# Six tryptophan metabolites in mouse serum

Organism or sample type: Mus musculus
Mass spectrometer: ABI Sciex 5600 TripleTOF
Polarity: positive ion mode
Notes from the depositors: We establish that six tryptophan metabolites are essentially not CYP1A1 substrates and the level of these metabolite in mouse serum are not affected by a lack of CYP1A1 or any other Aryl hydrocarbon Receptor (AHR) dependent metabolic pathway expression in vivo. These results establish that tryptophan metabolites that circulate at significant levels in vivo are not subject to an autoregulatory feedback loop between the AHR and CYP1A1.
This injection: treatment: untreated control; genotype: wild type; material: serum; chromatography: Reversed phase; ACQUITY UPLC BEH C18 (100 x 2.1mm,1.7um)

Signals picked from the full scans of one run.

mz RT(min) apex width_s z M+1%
556.3387 15.05 2.0e3 12 - -
532.3369 15.09 6.9e4 7 1 29
508.3757 15.09 4.8e4 7 1 27
530.3574 15.09 1.1e4 7 1 32
274.6549 15.09 4.0e3 10 - -
283.6427 15.09 3.6e3 7 - -
598.3838 15.09 3.0e3 14 - -
612.2768 15.09 1.9e3 7 - -
590.3814 15.13 4.2e4 10 1 34
612.3632 15.13 9.1e3 10 - -
570.2832 15.29 2.8e3 17 1 36
536.3716 15.40 1.8e4 12 1 33
558.3542 15.40 9.5e3 14 1 31
337.1825 15.40 2.4e3 17 - -
336.1785 15.40 2.1e3 10 - -
250.1784 15.40 1.8e3 26 - -
283.2638 15.44 1.3e5 14 1 22
265.2533 15.44 5.6e4 14 1 17
380.2102 15.44 2.2e4 14 1 23
339.1832 15.44 7.4e3 19 1 28
375.2519 15.44 5.7e3 10 - -
337.2345 15.44 4.8e3 10 - -
441.2965 15.44 4.7e3 36 1 33
381.2127 15.44 4.5e3 14 - -
353.2694 15.44 4.4e3 10 - -
346.2611 15.44 4.2e3 12 - -
327.2270 15.44 3.7e3 12 - -
321.2399 15.44 3.6e3 10 - -
460.2401 15.44 3.3e3 14 - -
618.4319 15.44 3.3e3 17 1 61
378.2106 15.44 2.9e3 14 - -
319.2253 15.44 2.9e3 12 - -
347.2600 15.44 2.7e3 12 - -
321.2106 15.44 2.6e3 17 - -
279.2328 15.44 2.3e3 10 - -
199.1692 15.44 2.3e3 14 - -
547.5079 15.44 2.1e3 17 - -
354.1856 15.44 2.0e3 17 - -
565.5241 15.44 2.0e3 10 - -
643.4228 15.44 1.9e3 12 - -
247.2421 15.48 6.1e3 14 - -
518.3223 15.48 5.2e3 12 1 44
574.3849 15.48 4.4e3 7 - -
544.3374 15.48 4.1e3 19 - -
419.3151 15.48 3.8e3 45 - -
545.3403 15.48 3.7e3 19 - -
523.3568 15.48 3.6e3 14 - -
324.2908 15.48 3.0e3 14 - -
384.2053 15.48 2.4e3 12 - -
583.4021 15.48 2.3e3 19 - -
213.1846 15.48 2.3e3 14 - -
389.2522 15.48 2.3e3 10 - -
227.2011 15.48 2.2e3 17 - -
335.1261 15.48 2.2e3 19 - -
568.3388 15.48 2.1e3 17 - -
362.2369 15.48 2.1e3 12 - -
482.3242 15.52 2.8e4 10 1 21
341.3067 15.52 3.9e3 12 - -
504.3062 15.52 3.3e3 10 - -
546.2848 15.52 2.4e3 21 - -
524.3714 15.56 1.2e6 10 1 19
546.3529 15.56 2.6e5 10 1 31
281.6631 15.56 9.1e3 10 - -
614.3382 15.56 9.0e3 10 - -
506.3585 15.56 5.0e3 10 - -
290.6510 15.56 4.8e3 7 2 59
555.3537 15.56 4.1e3 7 - -
862.5451 15.56 3.4e3 14 - -
604.3096 15.56 3.3e3 10 - -
311.1620 15.56 2.5e3 10 - -
646.2783 15.56 2.2e3 12 - -
513.3503 15.56 1.8e3 26 - -
677.4521 15.60 2.7e3 14 - -
271.1519 15.60 2.4e3 69 - -
511.3477 15.60 2.2e3 19 - -
315.1778 15.64 2.4e3 100 - -
122.0961 15.68 1.8e3 71 - -
285.2788 15.72 3.1e3 17 - -
423.2517 15.76 9.4e3 21 1 30
267.2691 15.76 1.9e3 14 - -
429.3192 15.80 3.2e3 10 1 24
385.2925 15.80 2.4e3 12 - -
468.3897 15.80 2.4e3 12 - -
382.2259 15.80 2.0e3 26 - -
310.3109 15.84 4.3e3 17 1 23
424.3639 15.84 3.1e3 12 - -
594.4491 15.84 2.9e3 17 - -
550.3868 15.88 1.3e4 17 1 31
482.3245 15.92 1.2e5 10 1 29
504.3061 15.92 6.2e3 10 - -
531.3092 15.92 4.7e3 10 1 43
619.2910 15.92 2.7e3 21 1 58
524.3705 15.96 4.4e6 10 1 32
546.3532 15.96 2.6e5 14 1 32
552.3311 15.96 3.6e4 10 2 62
814.0138 15.96 3.2e4 10 2 74
543.3456 15.96 2.4e4 12 2 50
281.6634 15.96 1.8e4 12 2 26
506.3600 15.96 1.6e4 10 1 32
805.0265 15.96 1.5e4 10 2 94
290.6492 15.96 1.3e4 12 2 40
555.3526 15.96 1.2e4 10 1 40
535.3561 15.96 8.9e3 10 2 90
797.0398 15.96 8.9e3 10 2 69
311.1637 15.96 8.8e3 12 2 40
550.8309 15.96 7.6e3 10 2 106
291.6471 15.96 5.8e3 12 2 37
538.3512 15.96 5.2e3 10 - -
312.1610 15.96 4.5e3 12 2 47
273.6751 15.96 3.4e3 14 2 52
464.3147 15.96 3.0e3 10 - -
310.1599 15.96 2.6e3 17 - -
627.4718 16.00 3.7e4 10 1 37
522.7083 16.00 1.8e4 14 1 44
808.0352 16.00 5.6e3 10 2 112
562.3265 16.00 5.5e3 12 1 56
637.3025 16.00 4.4e3 10 1 34
289.6505 16.00 4.2e3 12 - -
546.8556 16.00 2.9e3 10 - -
294.1872 16.00 2.8e3 12 1 30
614.3373 16.04 3.4e3 19 - -
608.3215 16.04 2.2e3 17 - -
646.2760 16.04 2.0e3 26 - -
331.2102 16.08 3.9e3 12 - -
213.1098 16.08 2.8e3 209 - -
341.3536 16.08 2.6e3 12 - -
595.4474 16.08 1.8e3 12 - -
425.2654 16.12 7.7e3 10 - -
403.2841 16.12 6.9e3 7 - -
329.2687 16.12 3.2e3 7 - -
420.3125 16.12 2.5e3 10 - -
507.2716 16.20 5.2e3 7 - -
485.2906 16.20 2.5e3 7 - -
303.2325 16.24 7.6e4 7 1 21
341.1798 16.24 1.9e3 10 - -
550.3867 16.28 1.7e5 10 1 29
572.3688 16.28 3.9e4 10 1 32
508.3399 16.28 8.7e3 12 1 37
359.1526 16.28 5.0e3 10 - -
285.2222 16.28 4.4e3 7 - -
303.6575 16.28 2.8e3 10 - -
361.1480 16.28 2.2e3 10 - -
294.6704 16.28 2.0e3 10 2 55
374.3034 16.36 2.5e3 12 1 24
359.2948 16.36 2.5e3 14 1 22
580.4340 16.36 2.3e3 17 1 36
355.2845 16.39 1.2e4 10 - -
263.2374 16.39 2.4e3 7 - -
279.2321 16.47 6.6e4 10 1 20
335.1520 16.47 6.3e3 10 1 25
466.3287 16.51 9.8e3 10 1 31
552.4016 16.51 3.3e3 10 1 37
508.3756 16.51 3.0e3 10 1 33
261.2217 16.51 2.6e3 12 - -
379.2848 16.51 2.6e3 10 - -
317.1791 16.51 1.9e3 14 - -
510.3917 16.63 2.4e4 10 1 31
468.3439 16.63 9.3e3 12 1 26
532.3733 16.63 3.1e3 10 - -
309.2790 16.71 2.7e3 19 1 24
335.1502 16.71 2.1e3 7 - -
355.2841 16.75 6.0e4 12 1 26
538.3864 16.75 1.9e4 19 1 34
337.2738 16.75 1.9e4 10 1 24
263.2373 16.75 1.8e4 10 1 20
650.4382 16.75 8.8e3 10 1 33
560.3690 16.75 3.5e3 19 1 42
672.4198 16.75 2.6e3 10 - -
439.2363 16.75 2.2e3 12 - -
291.2684 16.75 1.9e3 17 - -
377.2660 16.79 4.7e4 12 1 22
372.3107 16.79 6.4e3 12 - -
245.2263 16.79 4.0e3 10 - -
576.4016 16.79 3.7e3 12 1 37
367.1893 16.91 1.2e4 10 1 22
427.2818 16.91 3.1e3 10 - -
405.2986 16.91 2.0e3 12 - -
341.1642 16.91 2.0e3 10 - -
399.3081 16.95 4.2e3 21 1 26
443.3338 16.99 6.5e3 21 1 26
438.3784 16.99 6.2e3 21 1 28
351.2890 16.99 3.3e3 14 1 28
293.2841 16.99 2.3e3 21 1 29
311.2944 17.03 4.2e3 26 1 30
526.4308 17.07 2.5e3 19 1 29
538.3854 17.11 1.7e5 10 1 25
560.3675 17.11 2.3e4 10 1 33
482.4049 17.11 4.5e3 21 1 29
496.3391 17.11 4.1e3 21 1 30
394.3524 17.11 3.5e3 21 1 33
288.6695 17.11 2.4e3 10 - -
487.3598 17.11 2.2e3 21 1 30
317.2469 17.15 4.2e3 10 1 29
583.3891 17.19 2.8e3 10 1 56
256.2629 17.23 4.8e3 12 - -
336.3259 17.23 2.7e3 14 - -
359.3153 17.27 4.6e3 19 1 29
341.3046 17.27 4.4e3 17 1 24
520.3390 17.27 2.0e3 100 - -
329.2476 17.31 3.7e5 10 1 23
311.2372 17.31 1.9e4 12 1 23
385.1672 17.31 1.6e4 12 1 28
367.1938 17.31 7.0e3 10 1 25
383.1669 17.31 4.4e3 10 1 38
346.2731 17.31 3.9e3 14 1 32
293.2253 17.31 3.0e3 10 - -
381.2967 17.31 2.5e3 17 - -
373.2112 17.34 1.4e4 10 1 35
305.2473 17.34 4.8e3 12 1 25
506.2246 17.34 3.9e3 12 - -
382.1635 17.34 3.1e3 7 - -
367.2699 17.34 2.9e3 17 - -
419.3161 17.34 2.8e3 26 1 32
343.2632 17.34 2.8e3 17 1 23
511.3480 17.38 2.2e3 14 - -
122.0961 17.38 2.2e3 183 - -
384.3699 17.38 1.8e3 21 - -
255.2322 17.46 3.1e4 10 1 16
237.2211 17.46 2.0e4 10 - -
352.1776 17.46 8.2e3 7 1 27
311.1513 17.46 4.2e3 10 1 22
219.2103 17.46 3.3e3 10 - -
383.3671 17.46 3.3e3 26 - -
309.2280 17.50 2.1e3 36 - -
603.2924 17.62 9.4e3 38 1 36
622.3063 17.62 1.9e3 40 - -
643.2843 17.66 5.3e3 40 - -
531.2745 17.70 9.4e3 10 1 40
553.2560 17.70 3.9e3 10 1 33
548.3007 17.70 2.0e3 21 1 52
576.3316 17.70 1.8e3 10 - -
397.1845 17.70 1.8e3 64 - -
580.4337 17.74 2.0e4 17 1 30
269.2271 17.74 9.9e3 10 1 22
286.2296 17.74 5.8e3 10 - -
401.3418 17.74 3.8e3 17 1 29
602.4156 17.74 2.4e3 19 1 37
313.3218 17.78 2.3e3 10 - -
621.3031 17.82 6.1e3 38 - -
305.2481 17.86 9.5e4 10 1 22
338.3423 17.86 4.8e4 24 1 27
287.2373 17.86 8.1e3 10 1 24
361.1680 17.86 7.7e3 10 1 23
282.2799 17.86 2.9e3 10 - -
349.2133 17.86 2.0e3 10 - -
341.3530 17.90 2.2e3 17 1 28
360.3241 17.90 1.9e3 24 1 23
644.2883 17.94 1.8e3 38 - -
552.4022 17.98 1.7e4 12 1 34
574.3838 17.98 3.0e3 10 1 32
579.2925 18.02 2.0e3 40 - -
637.3046 18.22 1.1e4 12 1 42
393.2976 18.22 1.9e3 33 - -
659.2864 18.26 1.3e4 10 1 36
325.2116 18.26 1.0e4 12 1 18
319.1944 18.26 6.4e3 12 1 23
574.3850 18.26 5.5e3 10 1 44
561.4870 18.26 4.1e3 12 - -
303.2170 18.26 3.8e3 12 - -
627.4319 18.26 3.8e3 12 - -
654.3312 18.26 2.9e3 10 - -
341.1606 18.26 2.4e3 10 - -
639.3896 18.26 2.3e3 12 - -
197.1539 18.26 2.0e3 12 - -
281.2479 18.30 1.3e5 12 1 22
263.2374 18.30 7.9e4 12 1 20
337.1676 18.30 3.4e4 12 1 21
245.2263 18.30 1.2e4 10 1 22
628.4313 18.30 1.0e4 10 1 39
614.3986 18.30 7.4e3 10 1 30
335.2202 18.30 6.0e3 10 - -
335.1670 18.30 5.7e3 12 - -
297.2422 18.30 3.9e3 10 - -
319.2246 18.30 3.5e3 14 - -
279.2318 18.30 3.4e3 12 - -
413.2647 18.30 3.2e3 21 1 25
458.2243 18.30 3.1e3 17 1 48
193.1582 18.30 3.0e3 10 - -
225.1851 18.30 2.8e3 12 - -
211.1694 18.30 2.7e3 12 - -
393.1991 18.30 2.6e3 12 - -
334.1644 18.30 2.4e3 14 - -
185.1530 18.30 2.4e3 12 - -
391.2849 18.30 2.4e3 50 1 34
518.3205 18.30 2.2e3 12 - -
352.1700 18.30 2.2e3 14 - -
295.2282 18.30 2.1e3 12 - -
649.4660 18.30 2.1e3 10 - -
199.1698 18.30 1.9e3 10 - -
331.2634 18.33 4.6e4 12 1 23
606.4485 18.33 1.5e4 14 1 29
313.2743 18.33 5.9e3 12 - -
375.2280 18.33 4.1e3 10 - -
353.2649 18.33 3.6e3 10 - -
387.1829 18.33 3.5e3 12 1 39
578.4174 18.33 3.0e3 10 - -
250.1779 18.33 2.4e3 185 - -
447.2893 18.33 2.3e3 26 1 28
357.3002 18.41 9.0e3 12 1 23
339.2898 18.41 4.1e3 10 - -
496.4205 18.49 3.0e3 29 1 30
457.3500 18.53 2.7e3 31 - -
452.3949 18.53 2.6e3 29 1 30
510.3557 18.61 2.7e3 12 - -
552.4023 18.65 1.6e5 12 1 31
574.3840 18.65 2.5e4 12 1 33
295.6786 18.65 3.0e3 12 2 37
304.6651 18.69 2.3e3 12 - -
379.2823 19.01 1.3e4 12 1 26
265.2527 19.01 4.9e3 12 1 21
198.1270 19.01 2.4e3 12 - -
357.3001 19.05 4.6e4 12 1 22
339.2895 19.05 1.4e4 12 1 25
441.2518 19.05 3.3e3 12 - -
487.2970 19.05 1.9e3 24 1 50
578.4179 19.09 1.1e4 12 1 37
241.8846 19.52 6.5e3 14 1 16
494.8117 19.64 1.9e3 24 - -
